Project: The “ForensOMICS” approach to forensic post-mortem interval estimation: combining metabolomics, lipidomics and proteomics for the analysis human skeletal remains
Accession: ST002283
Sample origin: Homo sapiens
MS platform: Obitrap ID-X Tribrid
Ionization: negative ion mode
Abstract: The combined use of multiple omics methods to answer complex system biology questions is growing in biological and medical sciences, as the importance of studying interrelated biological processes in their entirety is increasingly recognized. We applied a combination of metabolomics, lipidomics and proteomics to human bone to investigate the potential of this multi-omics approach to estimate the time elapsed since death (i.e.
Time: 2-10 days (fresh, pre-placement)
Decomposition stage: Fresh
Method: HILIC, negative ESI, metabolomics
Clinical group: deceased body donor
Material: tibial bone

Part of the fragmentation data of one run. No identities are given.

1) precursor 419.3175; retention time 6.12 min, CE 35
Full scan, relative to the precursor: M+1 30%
89.0237  100
357.2811  47
148.9559  35
183.1674  18

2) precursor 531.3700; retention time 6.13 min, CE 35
84.0086  100
528.2119  49
308.2656  46
252.7531  45
111.1282  43
145.9207  42
164.8406  42
220.8137  39
95.9062  36

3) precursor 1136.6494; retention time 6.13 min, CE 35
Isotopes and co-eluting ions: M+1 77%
1022.6617  100
300.6995  47
1044.6484  43
353.9891  40
444.1967  39
297.1174  38
336.7981  37
278.0399  37
217.2669  34
154.2023  30

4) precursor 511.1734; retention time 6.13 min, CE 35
333.0714  100
102.9562  88
465.1690  49
238.9303  40
112.9849  30
315.0612  18
306.9167  17
269.0159  15
107.0816  15
155.9284  15

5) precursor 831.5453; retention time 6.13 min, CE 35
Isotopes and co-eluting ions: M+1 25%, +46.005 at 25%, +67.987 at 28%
112.9849  100
268.7594  60
591.9378  58
659.1291  55
627.7010  52
289.1540  52
583.5502  49
132.8293  48
251.9969  47
195.1257  46

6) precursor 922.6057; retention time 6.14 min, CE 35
876.6022  100
334.3155  21
628.6899  21
554.4285  21
213.0532  20
217.9216  19
220.7500  19
293.1194  18
135.9755  15

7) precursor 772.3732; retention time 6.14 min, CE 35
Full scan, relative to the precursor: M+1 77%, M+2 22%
594.3812  100
462.2841  64
726.4786  57
158.9744  45
100.9328  31
115.9200  16
331.9922  14
688.7175  14
254.0890  10
227.0401  10

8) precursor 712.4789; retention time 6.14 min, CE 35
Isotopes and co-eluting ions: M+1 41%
158.9754  100
100.9335  71
642.6510  59
314.1841  49
315.1446  48
343.7906  45

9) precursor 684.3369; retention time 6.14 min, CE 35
506.3198  100
638.4156  84
112.9847  59
505.3174  26
350.9914  19
610.9769  19
157.0609  19
160.9976  18
201.1820  18
124.9009  18

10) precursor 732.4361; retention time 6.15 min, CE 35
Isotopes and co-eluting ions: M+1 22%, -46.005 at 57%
686.4308  100
554.3331  62
596.3864  52
609.6865  38
702.8575  37
218.7598  30
169.1196  24
132.0759  23
129.0247  22
96.0025  20

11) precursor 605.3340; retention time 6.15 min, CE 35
158.9746  100
100.9330  85
115.9201  78
112.9850  19
573.1852  17
396.9788  17
500.5355  16
104.9487  14
129.0847  14
85.0817  13

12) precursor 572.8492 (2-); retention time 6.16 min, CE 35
173.4058  100
526.3364  15
629.7382  9
232.9130  9
173.7139  9
894.2451  9
679.7608  9
931.1782  9
174.9550  8
387.7231  8

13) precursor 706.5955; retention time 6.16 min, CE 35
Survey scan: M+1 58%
660.5956  100
580.9710  38
609.6614  36
340.3567  35
244.9461  33
145.8536  29

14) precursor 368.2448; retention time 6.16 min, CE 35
324.0918  100
224.0758  42
296.0974  38
305.3205  23
268.0654  20
199.0452  19
104.9731  14

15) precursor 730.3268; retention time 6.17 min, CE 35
684.4360  100
552.3386  78
462.2882  64
594.3852  63
100.9335  19
158.9754  18
115.9204  17
86.0182  9
95.0393  9
700.8307  9

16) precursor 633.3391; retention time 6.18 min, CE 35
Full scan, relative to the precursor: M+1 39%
418.2743  100
104.9789  90
418.8235  86
430.9203  85
381.0391  84
371.4253  80
294.1055  80
467.7908  77

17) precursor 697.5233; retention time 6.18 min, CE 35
612.3890  100
480.2947  100
638.4020  97
300.7787  88
352.0435  87
104.9787  83
598.5781  81

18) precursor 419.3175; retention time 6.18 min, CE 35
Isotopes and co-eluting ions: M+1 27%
89.0238  100
357.2806  70
148.9559  45
147.1915  35
104.9762  35
410.6561  33
144.1781  32
146.9135  30
132.1346  29
77.0804  28

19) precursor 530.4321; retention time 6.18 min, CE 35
84.0085  100
512.3989  28
119.0284  25
519.3907  23
173.0822  23
280.1636  23
117.0491  22

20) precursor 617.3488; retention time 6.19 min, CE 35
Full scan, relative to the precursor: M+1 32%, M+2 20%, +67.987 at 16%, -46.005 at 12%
481.2975  100
571.3474  66
480.2940  20
376.2395  18
326.0280  10
318.2063  9
305.0587  9
593.2973  8

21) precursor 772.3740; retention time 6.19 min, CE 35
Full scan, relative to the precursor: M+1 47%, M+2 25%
594.3799  100
462.2845  99
726.4777  79
100.9329  61
158.9743  44
471.4314  23
115.9200  17
379.7289  16
109.9986  10
110.0028  10

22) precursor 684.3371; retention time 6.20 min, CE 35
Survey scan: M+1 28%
112.9848  100
506.3205  98
638.4147  59
363.1364  19
239.1686  18
548.1740  18
431.3138  17
82.9344  17
500.1998  16
380.4299  15

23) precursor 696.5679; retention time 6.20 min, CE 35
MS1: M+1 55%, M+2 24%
563.8402  100
434.2479  97
183.8692  94
664.2832  94
249.2218  92
657.3869  91
104.8806  90
132.1337  89
245.2905  87
301.7838  87

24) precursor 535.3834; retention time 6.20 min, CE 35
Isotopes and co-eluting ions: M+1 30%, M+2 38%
89.0238  100
100.9329  45
158.9746  35
344.1185  35
311.1735  33
310.9847  32
256.9398  30
170.9054  29

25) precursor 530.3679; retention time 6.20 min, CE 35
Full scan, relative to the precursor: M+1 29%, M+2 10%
140.8265  100
333.2816  95
297.8792  92
84.0087  91
102.1299  90
190.8592  90
84.8756  90
328.1381  86
104.9583  85
406.1622  81

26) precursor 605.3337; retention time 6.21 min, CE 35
100.9329  100
158.9745  92
115.9200  66
113.8395  14
554.0016  13

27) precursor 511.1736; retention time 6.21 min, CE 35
102.9562  100
333.0708  83
465.1678  82
238.9300  43
306.9181  38
170.9434  24
207.1739  22
431.0286  22
238.1444  22
247.1304  22

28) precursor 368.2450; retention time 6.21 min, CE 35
224.0756  100
324.0908  85
296.0967  62
199.0448  33
156.9978  32
268.0660  27
198.2140  24
270.7493  23
135.1151  22
211.8194  22

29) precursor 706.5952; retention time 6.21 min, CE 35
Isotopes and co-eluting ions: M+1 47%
660.5959  100
642.5848  35
505.0430  34
104.9447  33
498.8094  30
371.3452  30
352.7828  30
96.0672  27
127.0161  27
96.0445  26

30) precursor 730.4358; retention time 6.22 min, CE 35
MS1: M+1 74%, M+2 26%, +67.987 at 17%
686.4333  100
554.3331  83
596.3810  39
464.2900  39
485.4248  35
366.8329  30
324.8523  28
235.9278  28
243.0249  28
522.6409  27

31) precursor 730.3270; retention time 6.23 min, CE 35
684.4364  100
462.2880  96
552.3383  79
594.3851  59
158.9755  26
100.9334  13
723.4647  12
554.3177  11
715.0901  10
186.8992  10

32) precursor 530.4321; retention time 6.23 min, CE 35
84.0085  100
346.6917  38
519.7587  36
322.0494  36
201.0046  35
186.0253  34
164.1114  34
393.9035  33
107.9993  31

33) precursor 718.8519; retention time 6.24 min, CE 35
242.9437  100
672.3600  93
174.9563  88
310.9311  75
475.3871  69
158.0618  64
512.3687  58
256.9640  57
146.0458  55
129.0713  54

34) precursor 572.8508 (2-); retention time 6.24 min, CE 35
173.4071  100
147.3149  52
526.3347  41
147.3046  29
174.9551  29
480.2971  26
164.9262  25
147.3236  18
147.2953  18
1130.0001  17

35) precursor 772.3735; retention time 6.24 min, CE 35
594.3806  100
462.2840  82
726.4785  46
158.9743  37
100.9329  31
115.9201  25
199.2184  16
529.7358  13
234.7341  13
645.1302  13

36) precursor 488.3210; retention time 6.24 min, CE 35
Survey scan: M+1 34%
244.0382  100
71.8780  82
163.0514  82
171.7855  82

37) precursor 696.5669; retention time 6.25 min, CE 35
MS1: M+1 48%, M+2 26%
226.0802  100
328.7478  98
185.9972  84
241.0659  80

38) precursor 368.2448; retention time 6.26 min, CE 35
324.0912  100
224.0758  56
296.0977  45
268.0659  26
199.0440  24
218.8404  21
183.0494  21
310.2428  20
257.1464  18
318.3105  18

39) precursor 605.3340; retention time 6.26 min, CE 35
158.9745  100
100.9329  85
115.9200  47
321.8118  16
500.5586  14
112.9848  14
204.7945  13
456.2798  12
489.5728  12
357.8097  11

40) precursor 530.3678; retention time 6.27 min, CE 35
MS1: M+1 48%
466.9767  100
174.9552  97
84.0084  97
99.8914  83
94.8764  81
463.8538  80
370.1602  80
97.8932  79
189.8401  74
313.0272  73

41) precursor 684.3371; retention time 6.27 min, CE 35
506.3202  100
112.9846  78
638.4167  73
505.3162  32
100.9327  22
301.9161  20
248.9610  20
248.7286  20
282.1748  19
255.0576  19

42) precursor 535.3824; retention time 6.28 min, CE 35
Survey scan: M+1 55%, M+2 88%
89.0237  100
179.0518  33
182.0462  30
97.8872  30
297.2389  29
142.1442  28

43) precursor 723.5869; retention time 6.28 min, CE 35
90.9095  100
107.8779  97
86.0960  96
82.9009  95
233.1291  94
264.1849  91

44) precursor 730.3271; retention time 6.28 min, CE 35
684.4355  100
462.2881  96
552.3387  69
594.3856  62
158.9755  25
100.9334  20
375.2393  16
558.1755  9
563.5165  9
165.8844  9

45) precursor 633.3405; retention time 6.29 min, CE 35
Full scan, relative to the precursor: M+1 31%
394.1525  100
172.9548  96
185.9842  88
253.9673  83
80.9602  81
109.0693  77

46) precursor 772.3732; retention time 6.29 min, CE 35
594.3807  100
462.2840  52
726.4791  39
158.9744  30
115.9200  16
480.2948  13
702.2408  12
100.9329  12
482.5629  11
282.2014  10

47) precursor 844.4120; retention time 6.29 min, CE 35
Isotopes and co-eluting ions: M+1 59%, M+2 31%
158.9743  100
749.6371  81
100.9329  77
354.3536  72
212.9052  70
632.3717  65
280.2923  64
430.8235  63
205.2056  62
330.3477  61

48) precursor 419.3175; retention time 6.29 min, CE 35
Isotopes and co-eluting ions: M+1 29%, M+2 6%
89.0238  100
357.2813  42
148.9561  33
284.9300  19
348.9177  17
267.9887  16
104.8706  16
133.0847  15
343.3462  15
114.0758  15

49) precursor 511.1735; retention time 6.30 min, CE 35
333.0714  100
102.9561  56
465.1676  48
315.0612  37
112.9853  34
238.9303  32
306.9176  27
107.9728  16
208.9374  15
146.1272  15

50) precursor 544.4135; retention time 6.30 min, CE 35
498.3058  100
544.4140  78
480.2954  71
184.0427  12
375.2382  9
462.2833  8
316.7194  6
315.3463  6
288.7141  6
74.0881  6

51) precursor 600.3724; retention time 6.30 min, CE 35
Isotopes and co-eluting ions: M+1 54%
554.3710  100
464.2715  78
480.2940  76
191.9451  75
104.9568  65
104.9609  65
264.8724  63
577.1995  62
278.9159  61
79.9557  60

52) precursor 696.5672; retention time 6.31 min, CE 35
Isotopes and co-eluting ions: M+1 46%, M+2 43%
696.5698  100
99.0525  83
142.9987  78
271.2329  71
95.8905  71
107.9090  70
192.9458  68
259.1248  68

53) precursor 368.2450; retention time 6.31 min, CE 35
324.0914  100
296.0972  57
224.0757  36
156.9978  28
306.1737  21
199.0447  20
122.8625  19
62.0674  18
285.0455  18
136.9351  17

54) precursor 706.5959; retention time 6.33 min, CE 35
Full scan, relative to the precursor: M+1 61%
660.5975  100
642.5854  61
386.3423  45
85.0453  34
477.5653  34
227.7521  29
114.8938  29
271.8164  28
286.9198  28

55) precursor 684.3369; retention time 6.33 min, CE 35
506.3200  100
112.9846  71
638.4167  45
505.3172  32
386.1393  18
512.3772  16
206.1034  16
471.8649  16
258.9408  15

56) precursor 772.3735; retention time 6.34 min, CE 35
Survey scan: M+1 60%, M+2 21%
462.2841  100
594.3808  95
726.4761  57
158.9746  52
115.9199  36
100.9329  32
250.9579  18
703.7419  15
452.4393  14
424.6625  14

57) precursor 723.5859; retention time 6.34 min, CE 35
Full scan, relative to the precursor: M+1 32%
173.4013  100
173.4109  75
144.5591  14
125.8785  14
253.2197  14
153.2398  14
104.8241  14
172.4075  13
98.3241  13
247.3456  13

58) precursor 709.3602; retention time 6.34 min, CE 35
112.9855  100
114.9828  80
273.1653  80
170.8965  77
426.3821  76
292.0284  74
323.0998  73
290.3342  72

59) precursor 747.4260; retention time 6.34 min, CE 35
687.5406  100
168.0418  13
687.4722  3
701.4843  3
552.3360  2
371.9857  2
241.9930  2
198.9621  2
194.8286  2
117.1584  1

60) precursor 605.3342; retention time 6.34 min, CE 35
158.9745  100
100.9329  85
115.9200  37
222.0607  12
112.9848  12
456.5310  11
369.1381  10
251.1811  10

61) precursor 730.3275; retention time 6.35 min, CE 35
684.4357  100
552.3388  81
462.2878  79
594.3849  64
100.9336  29
158.9752  18
375.2384  14
115.9206  13
300.9894  9
447.2799  9

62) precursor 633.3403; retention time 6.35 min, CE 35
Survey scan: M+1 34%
173.4054  100
103.5014  14
631.5881  13
220.6469  13
395.3006  12
163.9353  12
111.3639  11
367.4790  11
165.6060  11
88.3473  11

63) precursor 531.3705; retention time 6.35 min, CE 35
291.0991  100
369.4429  97
344.1403  97
451.8834  95
124.0591  93
98.0963  84

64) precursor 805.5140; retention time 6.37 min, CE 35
627.5179  100
759.6147  38
102.9561  10
687.5440  9
383.2403  6
320.6630  6
259.7530  6
211.1838  6
288.7966  5
390.1164  5

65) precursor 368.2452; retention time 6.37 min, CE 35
324.0913  100
296.0963  73
224.0760  59
268.0648  24
156.9977  21
266.0134  21
183.0497  21
200.9236  15
234.1626  15
336.7331  15

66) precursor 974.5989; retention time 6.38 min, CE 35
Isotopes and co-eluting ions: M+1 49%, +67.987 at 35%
860.6085  100
485.6562  33
452.2923  32
161.9604  28
112.9851  28
622.3641  26
590.6919  25
158.1828  24
173.1708  23
145.8733  22

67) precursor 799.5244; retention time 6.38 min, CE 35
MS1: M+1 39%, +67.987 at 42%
96.9594  100
799.5286  43
790.8518  17
485.0716  17
391.3978  17
211.7931  15
96.9689  14
161.9343  13
137.1323  12
127.0980  12

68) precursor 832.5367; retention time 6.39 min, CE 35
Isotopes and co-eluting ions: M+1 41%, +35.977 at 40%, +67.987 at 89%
786.4410  100
129.9749  55
413.9868  44
387.0649  42
176.1696  40
225.1978  40
102.0160  34
138.0899  33
104.9124  32
120.0542  28

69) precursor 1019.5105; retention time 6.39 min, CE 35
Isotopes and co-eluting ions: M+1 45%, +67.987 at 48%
112.9848  100
248.9591  82
180.9722  33
316.9460  24
725.4806  18
751.3197  15
198.1778  14
104.1269  9
105.9196  8
104.8682  8

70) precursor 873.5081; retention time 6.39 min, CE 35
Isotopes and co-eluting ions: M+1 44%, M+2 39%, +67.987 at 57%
687.5394  100
102.9561  87
170.9430  34
739.1182  30
847.8817  27
215.7559  26
294.7051  24
112.9848  23
175.1247  22
132.0100  19

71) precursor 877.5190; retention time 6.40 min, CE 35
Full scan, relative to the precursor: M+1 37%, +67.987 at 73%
174.9549  100
146.9602  57
831.6530  32
699.5585  29
741.6019  19
553.2188  10
766.6216  9
727.0301  9
659.9792  9
608.4938  9

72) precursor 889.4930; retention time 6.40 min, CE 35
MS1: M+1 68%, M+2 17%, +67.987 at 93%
821.5043  100
687.5403  54
186.9280  40
762.4296  39
609.6647  22
578.3257  22
286.2994  20
530.3901  19
557.4542  19
382.8628  18

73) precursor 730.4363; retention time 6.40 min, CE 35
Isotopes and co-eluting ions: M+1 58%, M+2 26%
686.4318  100
554.3345  51
596.3824  45
464.2835  36
462.2847  22
553.3406  21
463.2876  21
569.2702  14
595.3849  13
299.1926  13

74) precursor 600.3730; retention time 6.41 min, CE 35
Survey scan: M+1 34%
554.3670  100
464.2747  50
563.8167  40
554.3242  34
508.3258  34
526.3339  34
480.2949  33
545.4392  33
325.7881  32
510.0388  31

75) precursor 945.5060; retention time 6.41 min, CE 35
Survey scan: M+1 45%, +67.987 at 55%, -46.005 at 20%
174.9550  100
146.9601  34
242.9424  18
655.3516  11
681.1455  10
429.6534  9
310.2148  9
204.1333  9
502.2532  8
252.7177  8

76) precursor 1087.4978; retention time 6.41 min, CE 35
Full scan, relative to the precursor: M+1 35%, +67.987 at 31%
112.9848  100
682.4074  47
698.5258  46
318.7349  42
246.9279  42
264.2181  41
892.9189  40
767.9210  38
476.7777  38
182.8235  35

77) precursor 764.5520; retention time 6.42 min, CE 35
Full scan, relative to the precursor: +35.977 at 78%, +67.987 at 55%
628.5211  100
718.5702  56
764.5527  54
687.5413  45
627.5171  20
757.9127  9
648.5729  8
380.6930  8
299.9988  7
143.1788  7

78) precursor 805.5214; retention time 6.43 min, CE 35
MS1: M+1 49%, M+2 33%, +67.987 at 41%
627.5176  100
759.6145  51
102.9561  48
687.5414  44
795.1933  6
168.0417  6
451.8902  5
266.7279  5
424.4616  5
581.5046  5

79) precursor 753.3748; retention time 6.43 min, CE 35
622.6736  100
210.0744  76
408.3443  76
448.7761  75
317.8654  71
441.7439  70
184.2179  68
174.9774  66
196.0596  65
214.1814  65

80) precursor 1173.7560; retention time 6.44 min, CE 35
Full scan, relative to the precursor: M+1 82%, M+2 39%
1173.7548  100
257.1530  15
277.1794  3
955.5875  3
387.2148  2
605.3799  2
1117.6996  2
895.5653  2
459.2352  2
677.4012  1

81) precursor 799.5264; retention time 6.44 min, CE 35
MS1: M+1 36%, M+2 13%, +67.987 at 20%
96.9594  100
799.5283  50
96.9688  14
687.5460  7
638.6235  5
385.1119  4
401.6898  4
555.8667  4
111.0352  3
112.9858  3

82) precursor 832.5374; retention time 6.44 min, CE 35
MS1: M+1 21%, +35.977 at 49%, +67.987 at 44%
688.5449  100
129.9749  41
786.4451  35
795.2946  21
204.8768  16
249.8987  16
168.0425  16
109.9593  10
106.8788  9
104.0451  9

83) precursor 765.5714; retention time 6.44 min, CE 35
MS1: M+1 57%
705.5519  100
168.0420  27
719.5700  20
629.5219  17
688.5444  13
719.3716  12
628.5186  8
629.3246  8
536.2377  4
357.2177  4

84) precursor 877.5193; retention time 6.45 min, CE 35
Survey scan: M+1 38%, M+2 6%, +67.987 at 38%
174.9550  100
146.9602  54
699.5581  11
831.6554  10
741.6035  10
255.9720  5
284.7173  5
451.5292  5
189.0072  5
404.3695  4

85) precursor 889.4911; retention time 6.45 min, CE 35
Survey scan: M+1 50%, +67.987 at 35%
821.5060  100
762.4308  72
687.5411  65
730.2181  36
576.4239  35
186.9285  35
420.2397  34
338.1691  29
170.1283  28
168.0421  26

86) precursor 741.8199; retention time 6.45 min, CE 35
689.5476  100
468.9657  23
623.8741  23
359.1833  22
337.0856  22
333.6676  22
336.7978  20
195.0165  20
173.8636  19
182.7794  18

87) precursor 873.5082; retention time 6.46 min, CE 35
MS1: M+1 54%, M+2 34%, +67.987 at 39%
687.5408  100
102.9561  86
689.7267  30
488.5609  26
587.9031  25
184.9095  23
144.1848  19
102.9593  12

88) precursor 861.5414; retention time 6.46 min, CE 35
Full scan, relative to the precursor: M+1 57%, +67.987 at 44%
158.9769  100
130.9829  68
292.8449  36
677.2019  35
226.1667  34
225.2554  30
100.9329  24
99.9163  23
103.9704  21
92.1224  17

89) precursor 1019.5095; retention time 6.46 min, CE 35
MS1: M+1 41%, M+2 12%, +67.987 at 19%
112.9848  100
248.9585  73
316.9469  34
180.9721  31
237.1587  31
385.1652  27
446.7606  26
387.2512  25
509.0230  24
320.0682  22

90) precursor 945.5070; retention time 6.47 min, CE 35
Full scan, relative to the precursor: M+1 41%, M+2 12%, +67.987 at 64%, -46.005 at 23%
174.9549  100
146.9603  31
242.9416  21
387.6651  10
504.4994  9
289.0561  7
263.9409  7
197.8083  7
183.7809  7
251.9752  7

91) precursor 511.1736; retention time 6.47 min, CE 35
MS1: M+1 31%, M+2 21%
333.0715  100
465.1681  70
315.0608  19
225.9983  13
493.2923  11
164.8820  9
131.1252  9
235.1023  9
100.8854  9
99.0616  8

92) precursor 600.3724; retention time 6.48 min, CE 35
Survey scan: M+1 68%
554.3676  100
414.8394  30
184.9910  27
486.1704  26
100.1220  25
166.8080  25
201.2435  24
554.7874  24
230.8391  22
144.1302  22

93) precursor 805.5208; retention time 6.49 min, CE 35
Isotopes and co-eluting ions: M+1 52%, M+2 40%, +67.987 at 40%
627.5179  100
759.6141  49
687.5418  37
102.9561  36
168.0421  11
600.3333  7
684.2447  6
728.9473  6
219.0922  6
204.2346  5

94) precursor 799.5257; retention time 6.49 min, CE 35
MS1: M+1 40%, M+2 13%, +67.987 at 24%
96.9594  100
799.5273  47
96.9690  16
768.4686  7
689.5844  7
654.5473  7
246.8882  6
104.9244  6
186.8706  5
146.8147  5

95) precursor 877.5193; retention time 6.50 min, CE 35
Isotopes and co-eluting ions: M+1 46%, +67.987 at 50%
174.9549  100
146.9602  46
699.5579  21
741.6053  21
831.6548  12
756.3994  5
647.5389  5
173.2128  5
197.2217  4
121.1015  3

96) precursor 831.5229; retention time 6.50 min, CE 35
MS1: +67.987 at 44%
688.5424  100
786.4424  91
129.9749  79
348.9921  39
317.7908  35
216.7909  35
825.1607  33
299.8450  29
148.9710  26
116.9118  25

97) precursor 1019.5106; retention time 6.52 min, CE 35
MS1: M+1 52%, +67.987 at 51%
112.9848  100
248.9586  45
180.9721  29
596.6839  21
315.1280  16
303.2897  15
210.2249  15
406.0084  15
169.0561  14
123.8504  12

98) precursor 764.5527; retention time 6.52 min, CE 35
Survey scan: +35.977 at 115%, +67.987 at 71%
628.5205  100
718.5723  50
764.5528  29
687.5427  26
702.5365  13
592.4595  11
627.5216  10
572.9583  10
320.0233  10
533.7635  10

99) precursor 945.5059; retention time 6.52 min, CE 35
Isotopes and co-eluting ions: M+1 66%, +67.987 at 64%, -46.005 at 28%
174.9549  100
146.9602  32
242.9426  15
590.2822  11
251.9242  11
477.2446  11
400.4480  11
240.8946  11
486.3298  10
230.0337  9

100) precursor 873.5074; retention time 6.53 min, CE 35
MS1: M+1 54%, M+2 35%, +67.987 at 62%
687.5425  100
102.9561  78
216.9757  23
176.1692  21
393.4373  20
208.1187  20
369.8230  20
471.1709  19

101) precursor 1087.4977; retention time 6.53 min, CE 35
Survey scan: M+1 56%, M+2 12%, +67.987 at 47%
112.9846  100
248.9593  80
826.0903  47
554.9601  46
389.6555  44
843.5856  43
287.2661  43
605.9675  42
663.9368  41
184.2343  40

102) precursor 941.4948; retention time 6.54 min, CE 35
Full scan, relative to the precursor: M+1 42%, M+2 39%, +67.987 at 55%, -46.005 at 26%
102.9560  100
632.4464  41
297.6766  40
343.0414  39
320.8251  39
451.4765  38
924.0338  38
253.2880  36
179.9605  35
145.1591  33

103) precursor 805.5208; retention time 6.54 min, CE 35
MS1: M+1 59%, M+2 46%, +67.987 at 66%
627.5178  100
759.6145  43
102.9560  19
687.5433  15
352.2422  5
226.0834  5
181.9061  4
383.9714  4
177.8912  4
159.8828  4

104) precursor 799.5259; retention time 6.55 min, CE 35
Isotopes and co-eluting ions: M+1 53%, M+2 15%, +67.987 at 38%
96.9594  100
112.9849  31
626.1104  22
96.9624  20
327.8032  18
96.9691  16
119.8412  13
171.8386  13
99.8910  10

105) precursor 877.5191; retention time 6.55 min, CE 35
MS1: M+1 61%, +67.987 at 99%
174.9553  100
831.6506  64
741.6028  58
699.5577  54
146.9601  40
606.9026  26
594.0423  25
747.2357  25
227.7612  19
260.8487  19

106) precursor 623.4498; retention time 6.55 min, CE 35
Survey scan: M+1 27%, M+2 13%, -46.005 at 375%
559.4346  100
140.1194  78
241.0309  76
101.9323  71
111.1231  70
97.1329  69
534.0334  69
446.8763  67
312.0421  67
460.8242  65

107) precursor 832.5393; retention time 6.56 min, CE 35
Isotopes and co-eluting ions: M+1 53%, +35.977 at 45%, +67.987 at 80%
786.4470  100
795.7237  43
821.3971  42
815.0729  42
219.8554  41
268.0600  41
262.9226  38
795.6382  38
112.9843  33
176.0165  33

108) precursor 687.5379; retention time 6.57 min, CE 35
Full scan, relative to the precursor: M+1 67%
641.4251  100
509.3278  87
687.5430  53
83.9492  47
622.0980  45
488.4239  43
228.8752  43
643.4717  42
614.2608  42
535.7189  42

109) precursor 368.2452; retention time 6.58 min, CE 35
324.0912  100
296.0967  71
224.0759  61
199.0449  45
268.0655  24
168.1335  23
96.0288  22
195.1506  20

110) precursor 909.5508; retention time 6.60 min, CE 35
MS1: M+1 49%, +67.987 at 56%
112.9849  100
713.5557  74
735.0936  32
742.8783  29
474.0436  29
330.7190  28
452.0435  28
289.2425  27
367.4185  25
264.2503  24

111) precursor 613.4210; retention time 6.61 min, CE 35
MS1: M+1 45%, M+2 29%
326.3518  100
568.7118  91
312.9789  87
481.2988  86
113.9009  80

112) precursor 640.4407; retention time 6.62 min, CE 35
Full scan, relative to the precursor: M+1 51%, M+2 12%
466.0753  100
275.8376  97
203.9243  94
213.0282  87
104.9471  87
239.1671  86
591.2404  85
393.7446  84
83.9331  70

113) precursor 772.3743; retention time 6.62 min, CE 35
594.3806  100
726.4779  83
462.2840  81
158.9743  33
100.9329  28
115.9201  15
537.0376  12
621.5911  12
366.4343  11
184.7790  10

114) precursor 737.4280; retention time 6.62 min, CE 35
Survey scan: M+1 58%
158.9744  100
100.9329  73
687.5435  62
115.9200  39
607.3250  19
310.8016  18
694.6387  18
661.9930  18
241.9869  17
393.9373  16

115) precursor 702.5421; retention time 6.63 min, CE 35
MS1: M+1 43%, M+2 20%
702.5464  100
152.9958  18
321.0702  10
105.0008  10
182.9036  9
699.7696  9
159.8169  9
393.9801  9
570.5848  9
142.1586  8

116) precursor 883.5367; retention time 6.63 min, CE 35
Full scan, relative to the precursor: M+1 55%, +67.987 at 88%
449.9650  100
432.4563  95
318.0757  94
390.7915  90
474.1939  87
112.9850  87
677.5918  86
381.4192  82
387.1171  81
290.1510  76

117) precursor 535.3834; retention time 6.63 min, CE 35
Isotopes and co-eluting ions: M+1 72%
89.0238  100
416.8929  26
104.9160  25
113.9673  24
390.4639  23
124.9952  23
100.9332  22
357.8728  21
107.1476  21

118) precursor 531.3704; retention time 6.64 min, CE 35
84.0084  100
198.0351  40
140.9437  38
337.4183  36
310.2241  36
174.9548  36
86.0082  34
111.8767  32
